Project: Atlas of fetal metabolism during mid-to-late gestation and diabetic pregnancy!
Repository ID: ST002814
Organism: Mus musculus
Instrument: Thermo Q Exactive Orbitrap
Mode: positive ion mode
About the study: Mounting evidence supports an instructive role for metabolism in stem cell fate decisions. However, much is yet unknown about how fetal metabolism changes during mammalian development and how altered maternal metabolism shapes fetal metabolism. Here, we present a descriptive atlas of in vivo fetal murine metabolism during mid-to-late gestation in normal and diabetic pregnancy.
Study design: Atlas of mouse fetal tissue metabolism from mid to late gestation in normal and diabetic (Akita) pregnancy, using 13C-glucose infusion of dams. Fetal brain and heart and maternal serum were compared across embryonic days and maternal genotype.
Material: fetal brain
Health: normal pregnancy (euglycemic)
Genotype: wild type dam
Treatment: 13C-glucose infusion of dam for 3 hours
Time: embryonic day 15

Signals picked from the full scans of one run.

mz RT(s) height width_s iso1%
212.0675 757 2.3e4 43 -
160.0750 757 2.1e4 40 -
348.0706 757 1.7e4 26 -
247.1772 757 1.7e4 26 -
274.1749 757 1.4e4 109 -
442.0207 757 1.3e4 23 -
464.0024 757 1.3e4 23 -
200.1275 757 1.0e4 160 -
242.1568 757 9.6e3 489 -
118.0507 757 9.5e3 80 -
118.0720 757 8.9e3 132 -
422.0343 757 8.8e3 23 -
315.1570 761 1.3e5 40 -
366.0390 761 1.1e5 33 13
212.0858 761 1.1e5 56 -
250.0498 761 1.1e5 92 -
235.0794 761 3.6e4 482 -
212.1375 761 2.8e4 40 -
236.0722 761 2.5e4 486 -
407.0530 761 2.0e4 33 -
251.1591 761 1.4e4 16 -
464.0158 761 1.3e4 16 -
330.2009 761 8.7e3 229 -
147.1681 761 7.8e3 56 -
212.1276 764 1.2e5 73 -
123.5941 764 7.5e4 13 -
147.0944 764 6.2e4 20 -
212.1153 764 3.2e4 56 -
157.1694 764 3.0e4 66 -
388.0209 764 2.8e4 20 -
382.0129 764 2.2e4 26 -
423.0301 764 1.5e4 26 -
534.1273 764 1.2e4 29 -
246.2240 764 1.2e4 23 -
200.1638 764 1.1e4 300 -
226.1067 764 9.8e3 66 -
206.1018 764 9.3e3 23 -
231.0685 767 2.1e4 26 -
267.0581 767 1.2e4 17 -
277.1980 767 9.7e3 144 -
99.0554 767 8.6e3 137 -
200.1829 770 7.6e3 359 -
212.1736 774 5.3e4 36 -
343.2049 774 1.0e4 13 -
178.9856 774 9.8e3 130 -
195.0644 774 9.4e3 145 -
342.1684 774 6.7e3 222 -
183.0982 774 6.4e3 20 -
158.0919 777 1.8e5 33 6
175.1247 777 1.3e5 33 -
70.0650 777 5.1e4 17 -
130.0972 777 3.0e4 33 -
179.0899 777 1.7e4 30 -
117.0657 777 1.3e4 305 -
224.1274 777 1.3e4 126 -
74.0235 777 1.2e4 59 -
365.1867 777 1.1e4 17 -
175.1262 780 2.2e5 33 -
175.1814 780 2.2e5 17 8
175.0582 780 2.1e5 10 10
175.1121 780 2.0e5 27 -
219.0820 780 1.5e5 27 9
175.1033 780 1.1e5 20 9
349.2289 780 9.3e4 16 15
175.1286 780 8.7e4 30 -
175.1081 780 7.8e4 36 -
238.1138 780 6.4e4 27 -
219.1078 780 6.2e4 23 -
175.1308 780 5.6e4 30 -
175.1515 780 4.7e4 16 -
371.2109 780 4.5e4 16 -
175.0825 780 4.2e4 20 -
295.0764 780 4.0e4 27 -
213.0739 780 3.8e4 27 -
212.0743 780 3.6e4 73 -
254.0913 780 3.5e4 27 -
317.0583 780 2.8e4 27 -
253.0952 780 2.3e4 33 -
259.0744 780 2.2e4 23 -
393.1924 780 2.0e4 13 -
391.0508 780 2.0e4 23 -
408.1866 780 1.9e4 23 -
171.1373 780 1.6e4 111 -
277.0721 780 1.4e4 23 -
198.0965 780 1.2e4 43 -
319.0288 780 1.1e4 13 -
317.0459 780 1.1e4 20 -
167.1465 780 1.1e4 74 -
313.0739 780 1.0e4 23 -
118.0521 780 9.7e3 57 -
118.1001 780 9.5e3 160 -
180.0736 780 9.3e3 16 -
128.1067 780 8.2e3 356 -
196.1172 780 8.1e3 71 -
245.1487 780 7.3e3 99 -
315.1483 780 7.2e3 30 -
118.1209 780 7.1e3 30 -
122.0598 780 7.0e3 30 -
226.1790 780 6.3e3 92 -
113.0709 780 6.3e3 312 -
175.1783 784 2.2e5 20 8
175.0908 784 2.2e5 36 6
175.1349 784 1.0e5 27 -
237.0802 784 4.0e4 30 -
178.1283 784 3.8e4 30 -
124.0409 784 1.3e4 414 -
87.0786 784 1.1e4 23 -
295.1176 784 1.0e4 16 -
392.2855 784 8.3e3 89 -
169.0854 784 7.2e3 26 -
184.1328 784 6.8e3 295 -
124.0433 784 6.8e3 17 -
313.9819 784 6.2e3 253 -
175.1415 787 1.6e5 17 17
146.1647 787 8.8e4 618 -
255.0964 787 6.2e4 37 14
175.1486 787 6.1e4 40 -
157.1080 787 1.2e4 30 -
73.0650 787 1.1e4 43 -
201.1588 787 9.7e3 44 -
160.1075 787 8.9e3 127 -
218.1378 787 8.6e3 346 -
415.2089 787 8.2e3 40 -
129.0655 787 8.1e3 322 -
253.0575 787 7.2e3 13 -
134.0806 787 7.1e3 295 -
570.9959 787 7.1e3 50 -
179.1059 787 6.7e3 20 -
250.1792 787 6.7e3 239 -
167.1060 787 6.4e3 346 -
331.9431 787 5.0e3 20 -
180.0438 790 4.3e4 435 -
275.0898 790 2.0e4 273 -
257.1518 790 2.0e4 36 -
284.1953 790 1.1e4 36 -
175.1615 790 1.1e4 27 -
140.0207 790 1.0e4 82 -
160.1326 790 9.5e3 359 -
336.9136 790 9.3e3 13 -
201.1229 790 8.2e3 77 -
164.0079 790 7.6e3 117 -
244.9320 790 6.6e3 72 -
137.0705 794 1.9e5 30 7
164.0663 794 1.7e5 434 -
123.0401 794 1.0e5 491 -
218.9834 794 1.7e4 225 -
212.0687 794 1.3e4 20 -
187.1072 794 8.6e3 62 -
188.0912 794 7.3e3 293 -
406.2210 794 7.2e3 33 -
271.2255 794 6.0e3 30 -
212.1357 797 1.9e4 72 -
201.9722 797 1.4e4 180 -
183.1011 797 9.1e3 302 -
201.1118 797 8.3e3 333 -
176.9610 797 7.8e3 149 -
187.0957 797 7.4e3 289 -
172.1691 797 6.1e3 20 -
134.0444 797 5.8e3 58 -
198.1228 800 1.1e4 496 -
180.9035 800 7.9e3 164 -
206.1018 800 6.4e3 309 -
135.0800 800 6.2e3 20 -
137.9799 800 5.7e3 226 -
142.9476 804 6.7e4 197 -
166.0638 804 2.5e4 325 -
212.1175 804 1.8e4 27 -
217.9492 804 1.6e4 246 -
400.8854 804 1.1e4 68 -
165.0699 804 8.1e3 271 -
180.0859 804 6.8e3 278 -
211.1687 804 5.1e3 73 -
451.1174 807 7.1e4 17 21
189.1612 807 3.6e4 17 -
473.0995 807 3.2e4 17 -
189.0633 807 3.0e4 13 -
252.1621 807 2.8e4 24 -
189.1236 807 2.4e4 27 -
220.9243 807 2.1e4 180 -
163.0323 807 1.9e4 305 -
239.9314 807 8.3e3 292 -
145.0966 807 7.6e3 286 -
82.0141 807 6.6e3 125 -
253.1463 807 6.2e3 282 -
244.0323 807 5.6e3 45 -
153.0502 807 5.0e3 40 -
189.1036 810 4.1e4 17 -
203.0059 810 2.9e4 204 -
400.2213 810 2.5e4 27 -
165.0669 810 2.1e4 403 -
125.0376 810 1.8e4 407 -
189.1478 810 1.1e4 42 -
396.9139 810 9.3e3 100 -
432.8852 810 9.1e3 254 -
158.9214 810 9.0e3 166 -
186.9112 810 8.7e3 58 -
95.0606 810 8.6e3 360 -
391.9588 810 8.0e3 100 -
198.0066 810 6.4e3 27 -
112.0505 810 5.2e3 255 -
